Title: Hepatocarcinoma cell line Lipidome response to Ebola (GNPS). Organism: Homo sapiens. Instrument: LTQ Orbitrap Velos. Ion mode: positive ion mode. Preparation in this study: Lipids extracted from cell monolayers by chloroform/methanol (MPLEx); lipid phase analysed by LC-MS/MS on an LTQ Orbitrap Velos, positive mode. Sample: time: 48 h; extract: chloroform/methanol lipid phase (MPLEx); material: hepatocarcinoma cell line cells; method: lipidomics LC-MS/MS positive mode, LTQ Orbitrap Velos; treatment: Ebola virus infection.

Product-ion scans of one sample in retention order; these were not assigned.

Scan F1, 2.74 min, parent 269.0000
m/z (Th):
186.9953 186.9120 181.0835 136.0618 123.0415 104.9920
Relative intensity:
29.39 19.19 3.98 1.48 2.49 100.00

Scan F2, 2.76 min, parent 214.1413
m/z (Th):
214.1452 197.1730 196.2008 195.1571 186.1050 182.2075 168.2107 156.1875 155.1942 154.0581 153.1429 141.0203 138.0800 123.1471 110.1263 107.0498 81.0639 62.9862
Relative intensity:
11.02 100.00 87.16 20.50 5.64 20.90 7.95 19.67 5.43 9.87 2.80 3.32 2.64 3.10 1.79 3.48 2.69 1.73

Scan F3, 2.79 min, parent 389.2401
m/z (Th):
389.2357 372.2378 371.1237 357.2323 346.2027 329.0638 325.1633 314.2040 300.2250 288.2106 274.1615 245.2504 243.1427 211.1086 199.1469 187.0988 185.1400 130.0794 128.0381 116.0637
Relative intensity:
7.14 1.70 2.54 6.97 1.37 1.08 1.51 6.57 1.67 100.00 2.50 1.89 11.93 2.42 19.56 1.17 6.27 2.16 1.12 2.46

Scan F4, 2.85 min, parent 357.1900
m/z (Th):
340.1943 339.2028 329.1776 325.2085 321.3112 313.2267 311.3098 299.2735 297.0934 285.1091 283.2188 275.1244 269.0691 265.1148 257.1219 255.1177 253.1161 243.2224 227.1470 225.0793 211.1435 209.1725 201.0776 199.1005 197.1254 195.1701 183.1243 181.0627 169.1252 167.1790 165.1358 155.0532 153.1235 123.0580 113.0793 109.1144
Relative intensity:
27.95 100.00 9.84 13.65 11.69 14.22 31.15 12.07 36.67 11.47 40.21 60.74 60.64 8.69 10.74 9.89 17.52 12.35 14.73 27.93 12.38 42.29 7.88 10.04 14.79 7.01 10.14 9.27 10.39 8.47 15.81 9.59 11.33 19.36 9.53 7.95

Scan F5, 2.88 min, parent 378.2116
m/z (Th):
361.1009 360.2200 346.1822 345.2419 343.2705 329.1407 322.0826 318.3510 314.2491 311.2785 296.2805 295.3424 290.3356 289.2915 279.2727 248.1693 245.2808 237.2013 187.1502 169.1425 165.1902 158.9403 157.1902 155.0223 142.0998 141.1646 137.1544 131.1343 115.1227 113.0698 111.0410 108.9754 101.1390 99.1213 97.1189 95.1283
Relative intensity:
70.99 100.00 20.11 25.02 13.92 9.86 8.89 19.19 8.74 15.20 9.03 7.99 19.61 9.80 9.79 30.73 7.71 12.76 29.98 9.32 10.15 12.54 31.51 9.30 16.86 31.13 10.25 15.39 43.37 39.46 11.19 12.11 19.07 79.34 29.69 19.83

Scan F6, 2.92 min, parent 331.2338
m/z (Th):
314.2674 313.2927 289.2389 287.2319 285.2777 273.2650 271.1342 256.1877 201.2343 199.1492 187.1723 185.1482
Relative intensity:
2.59 10.61 1.04 1.19 1.49 1.63 3.24 11.69 1.26 22.33 10.20 100.00

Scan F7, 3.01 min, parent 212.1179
m/z (Th):
194.8629 194.1529 180.2166 179.2272 176.1859 175.2277 170.0878 167.9954 166.2176 153.1167 152.1581 148.1417 147.0765 142.0752 137.1222 123.0786 86.0582
Relative intensity:
6.08 100.00 3.50 7.86 8.98 4.05 5.31 4.11 9.94 14.23 20.46 11.41 9.06 3.94 3.05 4.84 6.96

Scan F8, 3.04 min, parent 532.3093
m/z (Th):
524.9215 522.2944 516.3602 515.3237 498.3552 497.5593 489.3981 487.3605 485.3228 477.2527 475.1769 473.4231 471.3227 459.3973 457.2716 451.2514 445.2358 434.9819 433.3265 419.2419 413.2582 403.3139 401.2661 387.3806 361.2800 359.4153 347.1268 343.2144 341.2072 303.2717 285.1807 269.2539 267.0886 255.0464 250.8813 137.0808
Relative intensity:
54.74 8.80 47.53 100.00 17.38 10.68 5.81 7.59 5.12 4.96 26.76 26.00 8.45 5.58 8.82 5.09 22.45 15.12 5.11 6.11 12.17 30.88 6.51 4.94 5.85 5.86 6.85 13.81 6.32 5.58 5.44 5.46 4.95 11.19 4.98 5.50

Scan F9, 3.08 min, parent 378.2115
m/z (Th):
361.2249 360.2334 343.3151 342.2672 320.2615 318.1850 315.2896 290.3033 289.3026 287.3000 256.9321 248.1232 237.2607 231.0440 190.0517 171.1613 169.1264 159.1677 157.0935 155.0938 153.0830 142.0236 141.1146 139.0968 131.0652 126.9870 125.0947 124.1292 123.1467 115.1187 113.0131 111.1488 109.1055 101.1150 98.9759 97.1275
Relative intensity:
73.14 100.00 20.67 9.87 9.48 10.50 8.31 10.36 11.25 11.35 8.81 94.63 10.47 13.33 8.47 7.81 9.04 8.35 45.56 18.03 18.16 36.99 57.71 13.73 13.73 8.50 9.17 8.73 36.84 46.29 59.42 44.41 13.87 21.75 88.18 60.01

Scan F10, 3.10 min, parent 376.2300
m/z (Th):
359.2310 358.3254 357.4008 341.1729 340.1196 331.2047 325.2436 323.2864 316.1820 313.1535 301.2020 299.2007 246.1650 223.1355 215.1991 213.2046 211.1584 181.1783 171.1985 169.1582 157.0650 153.1187 141.0808 139.1830 137.1783 127.0634 125.0952 123.1135 115.1332 113.1394 111.0671 109.0802 101.0259 99.0307 97.0654 95.1194
Relative intensity:
100.00 22.44 4.23 36.82 3.62 5.83 2.84 2.28 2.33 4.93 4.18 6.29 4.42 2.19 3.52 2.34 2.23 2.49 3.39 6.01 36.55 2.71 3.19 2.41 2.50 5.35 4.04 5.38 5.12 7.84 5.38 5.53 4.35 28.08 10.61 3.25

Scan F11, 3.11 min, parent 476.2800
m/z (Th):
459.2934 458.3200 457.3228 441.2372 440.1630 431.3022 429.4587 425.3286 423.3661 418.4767 416.2915 413.3405 409.3272 401.1721 399.2461 357.3110 346.2510 329.2588 232.1814 215.0855 197.1521 195.1723 181.0401 171.1795 169.1429 157.0393 155.1729 153.1360 151.0655 141.1269 139.1345 123.1337 112.9428 111.0916 101.1317 99.0568
Relative intensity:
100.00 22.90 10.22 19.48 3.96 3.22 2.94 2.55 2.42 3.91 6.00 4.84 2.62 4.39 8.55 3.95 13.11 3.06 3.81 3.83 2.65 2.42 6.50 4.18 3.07 10.08 3.77 2.81 3.00 2.42 2.34 10.05 12.61 4.84 2.67 3.82

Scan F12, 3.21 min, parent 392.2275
m/z (Th):
375.2056 374.3608 364.2600 357.2744 347.2591 346.4023 341.1702 337.1208 334.1815 333.2126 332.3232 329.2502 315.2616 280.1230 262.1876 261.0721 241.2726 219.1861 171.0384 169.1800 167.1259 157.0460 150.0953 149.1440 143.1121 140.9763 131.0790 129.0736 123.0904 115.0813 113.0900 111.1149 109.1119 101.1102 99.0892 97.0776
Relative intensity:
100.00 74.76 4.79 25.15 27.34 4.30 11.14 28.56 4.60 5.07 11.63 9.97 5.42 6.26 12.88 4.32 4.44 4.93 8.64 10.24 4.76 19.85 7.13 6.53 4.53 9.81 7.04 4.57 10.43 16.81 24.16 17.97 8.84 8.78 28.86 17.00

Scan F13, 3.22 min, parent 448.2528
m/z (Th):
431.2508 413.2418 403.2437 397.2962 388.3489 385.2748 381.2876 373.3150 371.2806 318.1753 300.9934 290.2413 289.3367 243.2220 229.1386 204.1294 190.9705 187.2300 171.1132 169.0992 157.1110 155.1372 153.1151 151.1716 143.1329 141.1463 137.1266 127.1437 125.1462 123.0404 115.0674 113.0788 111.0748 109.1346 101.1240 99.1029
Relative intensity:
100.00 45.53 12.26 12.92 9.88 8.56 16.46 7.35 9.72 41.99 6.35 8.95 6.85 5.71 8.31 6.24 7.03 10.87 6.73 33.08 13.54 6.70 6.67 5.83 5.66 13.81 10.95 6.46 7.54 16.25 21.68 22.09 12.73 16.86 7.86 21.14

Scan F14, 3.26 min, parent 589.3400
m/z (Th):
572.3477 571.2621 554.3371 553.2484 545.2609 531.3406 529.3611 527.4783 515.4711 513.3864 501.2014 491.2414 469.2983 459.2928 457.4608 416.1485 415.2743 401.2419 399.3154 385.1420 379.3714 369.1504 359.3646 345.2910 343.1759 329.2818 327.2853 311.3153 289.2606 286.2709 273.1611 269.2653 255.1967 229.2192 195.1332 168.9592
Relative intensity:
48.24 100.00 22.72 10.22 17.16 25.20 25.05 7.72 9.68 10.87 19.21 22.75 14.40 50.98 15.11 8.83 10.85 19.31 19.07 8.42 6.84 10.56 11.32 6.97 10.42 7.04 10.39 8.22 9.44 8.31 8.56 9.95 8.86 8.92 7.23 8.39

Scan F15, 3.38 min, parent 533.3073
m/z (Th):
527.3922 525.4729 524.8344 516.3413 515.3359 514.7022 498.3488 497.3311 489.3855 475.3309 473.1530 471.4716 459.2346 457.3587 455.4893 445.1206 435.0201 433.3027 429.2806 419.3257 417.2980 413.1854 403.2556 401.2454 389.3198 385.3041 360.2870 359.2215 349.3714 343.2220 327.1888 305.1767 288.9186 285.2139 255.2266 123.0565
Relative intensity:
6.11 9.42 54.79 58.35 100.00 16.86 30.44 18.13 9.58 22.46 38.82 6.84 7.79 11.30 7.26 17.22 14.34 6.02 10.03 6.43 6.57 11.74 46.61 6.97 9.06 6.16 8.22 7.48 7.38 15.39 6.34 7.03 8.82 9.63 7.43 10.31

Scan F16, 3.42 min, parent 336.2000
m/z (Th):
319.2436 318.2027 301.1772 300.2639 291.1884 290.2774 285.1920 278.1932 277.1826 276.2377 273.2474 272.1673 269.1710 260.2238 248.2560 247.1846 222.1565 209.2104 206.1630 204.1904 189.1974 178.2188 177.1931 171.0993 164.1778 157.1517 151.0799 143.1004 139.0672 138.1831 115.0409 113.0507 111.1186 101.1347 97.1136 95.0308
Relative intensity:
37.18 100.00 6.79 7.72 3.33 3.79 6.43 4.41 3.18 15.67 5.52 2.99 4.43 2.63 4.73 4.61 10.63 4.64 4.11 5.38 2.73 2.70 5.10 5.44 9.37 2.64 2.89 3.73 3.46 3.96 5.63 6.32 3.98 6.59 8.61 4.60

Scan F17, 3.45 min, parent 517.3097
m/z (Th):
500.3707 499.2724 482.2491 481.2825 473.4010 471.1223 459.4076 457.2109 443.2457 441.4058 440.2926 429.3347 425.2990 419.2553 413.1257 397.1920 387.2459 385.0143 375.3542 371.1965 343.3217 329.2559 327.2332 313.3142 311.1993 297.2158 295.1756 283.1955 277.0897 271.1166 255.0418 253.1826 251.0918 211.1907 183.0817 123.1150
Relative intensity:
61.47 100.00 27.25 11.84 17.30 8.56 36.82 36.91 11.47 22.33 10.62 11.24 8.81 20.85 11.43 15.19 27.10 7.54 8.83 7.46 9.71 10.21 12.32 7.32 16.11 10.03 7.59 8.42 9.81 18.68 22.06 9.31 8.37 8.14 7.65 7.21

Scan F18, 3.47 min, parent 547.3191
m/z (Th):
530.3195 529.3235 528.5216 512.3339 511.2333 503.3281 501.2473 494.6019 489.3548 488.6766 487.1576 475.2520 472.5157 471.2366 470.1951 459.2817 449.1062 447.2107 443.2989 429.3169 427.4107 417.2953 415.2148 403.2598 389.3261 377.1706 361.2234 357.2969 313.0866 311.2539 276.9951 245.2504 237.2725 211.1280 183.1512 123.0811
Relative intensity:
52.15 100.00 17.96 22.51 13.59 9.14 18.29 9.53 24.13 6.65 29.10 7.38 12.88 8.81 8.75 26.00 18.64 10.83 9.26 8.62 9.81 36.16 7.90 8.31 9.99 7.65 7.21 11.38 8.53 11.78 7.02 6.88 7.39 6.60 6.87 9.59

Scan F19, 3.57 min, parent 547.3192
m/z (Th):
538.5411 530.3036 529.2424 515.4351 512.3676 511.4500 503.4352 501.4024 496.0150 493.9893 489.2472 487.3919 485.3781 473.2744 471.3590 470.2722 459.2810 449.1047 427.2104 417.1385 405.2857 373.2870 371.2226 363.1712 361.2207 359.2694 357.0657 343.2516 341.1664 319.1951 311.3085 271.1672 265.1461 237.2444 209.1986 123.0597
Relative intensity:
7.53 50.68 100.00 8.06 29.03 13.09 14.36 14.26 6.27 6.24 16.71 19.04 10.22 11.23 15.32 7.65 11.63 22.18 14.09 42.07 7.89 9.44 6.91 7.81 8.11 11.37 9.91 5.90 8.28 6.51 17.66 6.96 9.21 10.78 6.24 11.37

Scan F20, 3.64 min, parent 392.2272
m/z (Th):
375.2511 374.1001 357.1436 356.2138 347.3108 346.2505 341.2398 334.2591 332.2147 329.2495 325.2407 318.3045 317.2053 315.3731 304.1213 301.2187 294.2372 280.1768 278.2269 262.2393 257.0453 238.1875 171.1596 165.1348 157.1679 152.9963 148.9501 143.0737 141.1066 138.9576 125.1193 113.0355 109.0772 101.1098 99.0927 97.1319
Relative intensity:
100.00 88.23 32.81 5.69 6.63 9.63 12.56 10.67 7.70 15.08 5.19 5.20 5.07 4.97 10.38 5.73 5.07 6.44 5.97 9.70 4.86 5.06 14.51 4.80 28.05 6.29 11.23 6.73 7.87 9.74 8.92 20.92 6.22 9.91 26.25 17.76

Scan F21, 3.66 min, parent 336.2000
m/z (Th):
319.2211 318.2133 308.2322 301.2034 300.2672 292.1249 290.3277 285.1815 278.1959 277.2262 273.2350 272.3258 269.1943 261.0803 256.1599 248.2478 223.2136 222.1712 218.1485 205.8388 201.1963 183.1825 179.1257 164.1960 157.1098 137.1479 132.1115 131.1260 124.1014 123.0846 113.1544 111.0015 101.1039 97.0946 95.0696 85.0873
Relative intensity:
37.89 100.00 5.76 10.27 10.00 3.46 16.13 6.20 7.32 4.58 4.69 5.07 3.68 4.38 4.56 4.76 5.14 6.54 4.17 7.90 4.21 7.18 4.61 6.80 3.58 5.47 3.47 3.07 3.93 7.72 4.20 7.53 4.99 5.70 4.76 3.81

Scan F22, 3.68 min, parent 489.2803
m/z (Th):
480.8866 478.0526 472.3279 471.2542 457.2694 454.4043 445.3789 443.4092 433.3062 431.4114 429.3586 427.4209 415.3720 413.3372 412.4128 401.2314 399.1188 391.2308 375.2184 369.2954 367.4526 359.2449 357.2812 341.0422 325.2540 315.0641 299.2532 297.1399 291.2594 283.0865 271.1906 266.7964 253.2721 249.1865 213.1444 197.0638
Relative intensity:
62.79 6.16 57.23 100.00 5.57 14.28 5.05 10.68 10.15 18.57 14.43 5.33 10.14 5.77 12.90 11.57 5.07 7.08 5.03 12.65 4.34 20.52 8.42 7.12 4.85 6.09 7.46 7.90 4.32 6.76 4.56 5.32 5.48 5.68 4.85 4.26

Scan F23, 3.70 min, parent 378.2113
m/z (Th):
361.2328 360.1806 358.9498 343.2205 342.2487 332.2822 318.1716 315.1826 304.2593 290.2826 287.2440 256.9492 248.1629 231.1172 181.2124 171.2227 159.1138 157.0435 155.0984 142.1379 141.1052 137.0445 131.1283 123.1140 115.1087 113.1015 111.0751 109.1193 107.0194 101.1267 100.0727 99.0407 97.0800 95.0844 93.0610 85.0729
Relative intensity:
100.00 88.23 7.56 15.48 9.66 6.89 12.99 7.71 8.70 14.72 12.14 10.82 42.31 11.48 15.92 11.90 12.17 53.52 19.10 13.98 21.20 9.70 9.18 44.60 44.60 46.39 31.01 14.53 9.41 30.25 7.93 65.04 47.58 7.06 7.67 15.20

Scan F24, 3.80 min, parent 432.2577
m/z (Th):
415.2859 414.4878 413.3879 397.1555 387.3487 386.7422 381.2595 377.1050 369.1984 357.2942 355.2776 321.1203 302.2154 285.2563 279.1263 227.1843 214.9931 213.1853 211.1676 188.2236 179.0844 171.1984 167.1535 157.1349 155.1651 153.0256 139.1530 137.1078 127.0386 125.1211 123.1018 115.1256 113.0328 111.1449 101.1318 95.1033
Relative intensity:
100.00 16.47 3.47 16.71 2.51 2.57 5.15 6.10 2.84 2.45 4.71 1.84 7.00 2.21 3.23 3.24 2.04 1.72 2.17 2.11 1.75 4.13 3.41 4.51 1.97 2.56 1.71 1.92 4.76 2.81 4.43 3.89 6.70 4.51 2.49 2.04

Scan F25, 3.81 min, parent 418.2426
m/z (Th):
365.0893 331.1772 322.1214 207.1202 167.8147 163.8040 123.1170 123.0801 121.1007 99.0443 97.0641
Relative intensity:
46.68 45.68 49.61 51.46 52.29 51.61 90.19 100.00 63.04 65.33 68.80

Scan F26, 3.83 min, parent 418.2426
m/z (Th):
402.2186 401.2774 400.3712 391.4633 384.2776 383.3081 377.3721 375.3238 373.3126 363.1982 361.1825 359.1505 357.2939 345.3141 343.2682 331.3030 329.3330 321.1390 319.1836 305.1371 299.1913 293.2964 289.1433 287.1750 285.1552 279.2241 275.2042 269.3004 265.1777 211.1627 193.0597 157.0736 153.1997 137.1404 123.1458 99.1010
Relative intensity:
45.41 100.00 8.01 5.76 16.05 13.48 5.79 7.40 8.42 8.79 10.70 22.94 4.15 8.26 4.57 5.37 4.41 5.06 3.46 8.73 5.68 5.23 5.91 4.11 4.82 6.07 6.32 4.73 4.34 3.60 7.64 5.61 3.43 3.88 7.60 3.92

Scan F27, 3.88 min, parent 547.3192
m/z (Th):
538.9255 532.2404 530.2371 529.2385 515.2667 512.3909 511.4768 503.3923 501.3342 489.3845 487.3245 485.3127 473.2416 471.2790 459.3618 449.1107 447.4591 445.3015 427.2311 417.2212 389.3612 362.2285 361.3372 359.2149 357.2663 343.3216 341.2712 329.2330 313.2972 311.3111 309.2298 303.3195 255.2511 245.2086 169.0373 137.1210
Relative intensity:
8.12 4.72 48.54 100.00 14.69 23.35 11.96 8.35 6.17 12.82 16.92 9.31 8.74 6.26 13.05 6.95 6.49 5.73 7.79 36.43 4.55 9.00 6.49 9.44 7.31 8.44 5.21 5.67 4.56 8.07 4.86 5.80 7.47 6.25 4.78 5.50

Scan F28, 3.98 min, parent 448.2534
m/z (Th):
439.8666 431.2195 430.3450 429.3995 413.2500 397.2584 388.2045 385.2871 381.2686 371.2086 318.1870 301.1091 290.1272 243.1408 215.0598 213.2331 204.1150 187.0966 179.1829 169.0425 165.2012 157.0747 155.0404 141.0435 137.1577 127.0324 125.0472 123.0377 115.0088 113.0139 111.0909 109.0337 101.0300 99.0505 97.0447 95.0662
Relative intensity:
7.46 100.00 34.94 8.31 29.08 5.30 5.19 6.64 9.94 9.51 40.65 8.51 6.57 7.57 5.17 5.28 7.46 8.92 5.80 28.88 5.19 15.10 5.20 11.14 6.16 7.10 7.10 17.09 23.49 17.48 8.08 14.26 7.12 15.03 13.66 7.10

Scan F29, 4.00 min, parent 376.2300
m/z (Th):
359.2260 358.3125 357.2543 341.1064 331.3047 330.3108 325.3583 320.2100 316.3366 313.2286 302.2423 301.1115 299.2440 288.1692 246.2310 229.2010 215.1668 197.1780 195.1467 185.2330 169.1678 157.0666 153.1853 141.1510 139.1008 137.0377 127.0946 125.1080 123.1261 115.0705 113.0654 111.1500 109.1238 99.0346 97.0940 85.0859
Relative intensity:
100.00 34.52 3.86 41.92 5.01 4.13 3.79 3.13 5.85 5.12 3.99 4.53 8.39 2.91 6.47 4.68 3.67 2.74 2.97 3.06 9.27 51.51 4.92 5.72 2.76 3.40 2.82 6.23 8.09 8.72 11.64 9.81 5.29 35.35 14.61 3.06

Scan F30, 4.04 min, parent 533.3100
m/z (Th):
524.8014 516.3006 515.3983 514.7050 498.2770 497.2701 489.1862 487.4325 477.3512 475.2253 473.3588 471.1526 459.3888 457.2767 447.3451 445.4692 439.2543 435.1611 433.2687 419.3042 413.2461 403.2515 375.2907 361.1718 360.1597 347.1533 345.1523 343.2222 329.2353 289.2605 271.1618 255.1094 249.2187 211.1706 180.9919 123.1052
Relative intensity:
62.50 87.79 100.00 24.27 21.41 11.56 9.81 10.73 8.01 36.35 39.97 10.19 11.07 13.16 10.68 16.17 11.36 12.65 9.00 9.58 17.47 53.61 9.97 8.36 10.00 9.94 11.73 26.93 11.91 11.78 14.12 14.90 7.78 11.76 9.40 15.14

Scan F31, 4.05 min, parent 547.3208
m/z (Th):
530.3321 529.3182 528.3765 515.3133 512.2899 511.3684 503.4147 502.6659 496.2112 489.2446 487.3543 473.3594 471.4190 459.2616 449.0797 447.2910 433.2929 427.1956 417.3092 415.2158 393.2407 374.2190 373.0866 371.1943 362.1833 361.1065 359.1859 357.2543 347.2543 345.3446 341.2992 311.3795 283.1254 181.1135 137.0554 123.1405
Relative intensity:
49.71 100.00 13.83 11.54 20.97 11.77 7.57 5.91 6.62 20.56 19.23 7.76 9.98 18.54 12.65 6.13 6.78 11.61 41.28 8.42 7.06 6.19 10.56 9.88 10.26 12.65 9.06 7.73 6.24 8.67 8.23 6.86 6.38 6.87 5.76 7.04

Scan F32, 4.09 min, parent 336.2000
m/z (Th):
319.1863 318.2480 302.1372 301.1864 300.2913 291.3140 290.2410 285.2667 282.2867 276.2279 274.1186 273.1591 269.2837 262.2144 261.1852 260.2633 258.1486 248.1936 243.2225 236.2803 232.2582 222.2585 218.0962 209.1706 206.2013 200.9441 189.0966 167.1915 162.0927 139.1241 138.1521 137.1209 131.1134 123.0908 115.1511 110.9902
Relative intensity:
29.25 100.00 2.41 3.76 10.16 2.22 3.22 3.92 3.80 5.33 5.27 4.19 2.65 3.33 1.91 2.78 2.04 5.79 2.12 4.90 1.92 7.36 4.18 2.80 2.19 3.64 3.07 1.82 2.92 2.06 1.84 7.35 2.96 8.83 4.03 4.93

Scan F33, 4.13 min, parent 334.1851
m/z (Th):
317.1475 316.2430 306.2797 299.2616 292.2285 289.2222 288.2324 276.2363 274.2704 271.1548 258.2203 257.2134 243.1456 223.0481 222.2087 220.2203 185.1738 177.2023 169.1960 167.1548 166.1436 161.1037 157.1234 153.2019 152.1665 149.0372 143.0780 131.1755 124.1302 123.1602 115.1239 113.0891 109.1215 101.0956 97.1305 79.0199
Relative intensity:
100.00 52.25 11.41 11.16 6.48 7.23 8.06 12.36 10.38 5.37 6.00 6.99 3.84 3.32 3.50 6.10 5.50 2.99 35.79 14.70 3.11 4.20 28.17 4.93 3.55 19.42 5.76 11.54 2.93 8.69 22.58 40.55 15.22 33.11 35.18 3.04

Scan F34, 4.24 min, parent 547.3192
m/z (Th):
536.3310 530.3277 529.2748 515.4022 512.2955 511.4391 503.4101 501.4131 496.4089 491.1788 489.3151 487.3908 485.4095 473.2465 471.3652 459.3118 449.2301 447.4267 427.3080 417.1721 393.3078 377.2943 374.3786 359.2554 357.2391 343.2823 341.2971 313.1658 311.3543 303.2322 297.3069 285.1257 273.1884 269.1609 153.1342 123.0716
Relative intensity:
5.62 50.78 100.00 8.45 17.30 11.18 7.09 6.39 4.33 4.34 12.98 20.47 5.68 5.91 4.98 9.11 12.92 5.21 6.41 30.22 6.62 6.29 5.41 7.44 7.02 7.28 5.25 4.97 7.69 6.66 4.47 5.02 4.55 5.68 5.09 5.46

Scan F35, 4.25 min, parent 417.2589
m/z (Th):
402.0715 401.2716 400.3319 399.3154 383.2440 373.2093 372.4260 367.2501 358.3041 355.2917 343.2276 341.1622 330.0672 288.2774 283.2406 225.1057 215.1577 213.1356 181.1965 171.1227 169.0658 167.1940 157.0475 155.0302 153.1487 139.1552 130.9934 127.1710 125.0432 123.1655 113.1484 111.1342 109.0933 101.1329 99.0049 95.0915
Relative intensity:
2.74 100.00 32.42 3.63 25.54 9.81 4.51 4.68 5.64 5.13 3.97 13.79 3.09 4.60 3.03 4.46 3.11 2.89 4.80 3.55 5.75 5.30 9.56 4.86 2.98 4.36 3.68 3.70 4.56 8.96 7.64 4.52 5.76 3.69 13.92 3.72

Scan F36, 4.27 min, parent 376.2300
m/z (Th):
359.2110 357.4148 341.0741 331.2285 330.2940 316.2714 313.2779 301.1536 299.2517 271.2706 246.2388 228.9632 215.1297 203.1099 195.0031 171.1030 169.0970 157.0635 155.1187 153.0822 145.1179 143.1717 142.1169 141.0489 139.1309 137.1342 127.0680 125.1035 123.0325 115.0905 113.0829 111.0492 109.1292 101.1138 99.0894 97.0512
Relative intensity:
100.00 5.75 35.42 3.35 4.23 4.38 3.94 3.62 5.45 2.91 5.98 2.69 3.41 2.89 3.20 4.76 12.32 45.92 3.11 5.20 2.87 2.55 2.62 4.72 3.95 2.71 4.78 5.08 6.97 5.40 14.07 8.39 3.78 6.78 39.58 15.14

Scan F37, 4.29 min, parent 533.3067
m/z (Th):
524.7328 521.7937 516.2805 515.3995 514.4779 505.5793 499.3679 498.3145 497.4150 489.2146 487.3797 477.2894 475.3782 473.2641 471.5249 459.3045 457.4266 455.6607 445.3377 435.2330 433.4067 431.1858 419.1976 413.2486 403.3212 401.2899 387.2766 345.1973 343.1985 329.2066 327.1405 293.2698 291.2258 284.9793 255.2768 123.0221
Relative intensity:
56.79 11.08 61.62 100.00 10.05 7.98 7.59 16.53 9.51 7.87 10.85 23.78 19.68 34.42 8.54 13.61 6.52 8.20 15.56 9.20 7.47 6.46 9.53 12.73 37.77 6.67 9.97 6.40 12.16 8.50 7.64 6.64 8.18 6.68 7.03 7.18

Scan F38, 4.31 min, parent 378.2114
m/z (Th):
369.8484 361.2637 360.3327 359.3378 343.1478 342.3208 332.3424 320.2707 318.2511 295.1875 290.2686 287.1896 280.0865 273.2808 248.1861 231.1203 220.2556 195.1627 185.1857 181.2222 159.1385 157.0085 153.0909 152.1722 142.0873 141.0974 137.1611 125.1414 123.1540 117.0936 115.1036 113.0186 111.0417 109.0482 101.1142 99.0742
Relative intensity:
7.12 100.00 73.05 24.48 23.28 8.94 5.55 5.42 14.26 12.16 9.09 6.25 7.30 7.82 33.25 21.96 5.49 6.49 7.74 10.03 15.49 50.63 8.16 7.50 18.38 39.28 21.14 8.11 25.27 6.74 53.61 33.08 51.81 15.45 32.84 57.42

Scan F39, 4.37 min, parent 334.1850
m/z (Th):
317.2399 316.2725 299.1737 278.1699 275.1461 274.2120 271.2919 267.2158 257.1528 243.2016 241.2540 205.1701 204.1916 189.1909 187.0897 180.1550 171.1094 169.1459 167.0731 165.0518 157.1542 149.0023 139.1344 131.1302 129.0186 125.1508 123.1159 121.1412 115.0832 113.1304 111.0710 109.1493 101.0667 99.0558 97.1212 93.0609
Relative intensity:
100.00 65.92 24.72 8.12 4.67 15.00 14.06 8.42 6.95 4.82 6.59 8.03 10.25 4.84 7.39 9.55 31.37 36.25 12.29 8.21 25.93 22.72 7.45 6.94 4.56 15.41 23.97 5.36 24.54 23.10 15.83 27.49 38.28 17.26 47.14 5.75

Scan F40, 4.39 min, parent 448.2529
m/z (Th):
431.2088 430.3061 429.4119 413.1839 403.3318 397.2994 395.2977 392.1029 391.1111 385.2437 381.2521 371.1783 318.1978 301.1970 243.1137 204.0732 187.1316 173.0629 171.1362 169.0743 165.0787 157.0164 153.1941 141.0363 137.0423 131.1206 127.0591 125.1227 123.0219 115.0013 113.0276 111.0820 109.0402 101.0817 99.0396 97.0670
Relative intensity:
46.51 21.61 6.85 12.38 2.89 3.79 3.23 100.00 33.23 2.75 4.50 5.54 19.63 3.40 3.20 5.63 5.00 2.83 3.61 15.93 3.32 8.28 2.53 7.01 3.80 2.65 3.08 4.25 7.17 10.38 6.98 5.73 6.57 4.62 10.88 7.43
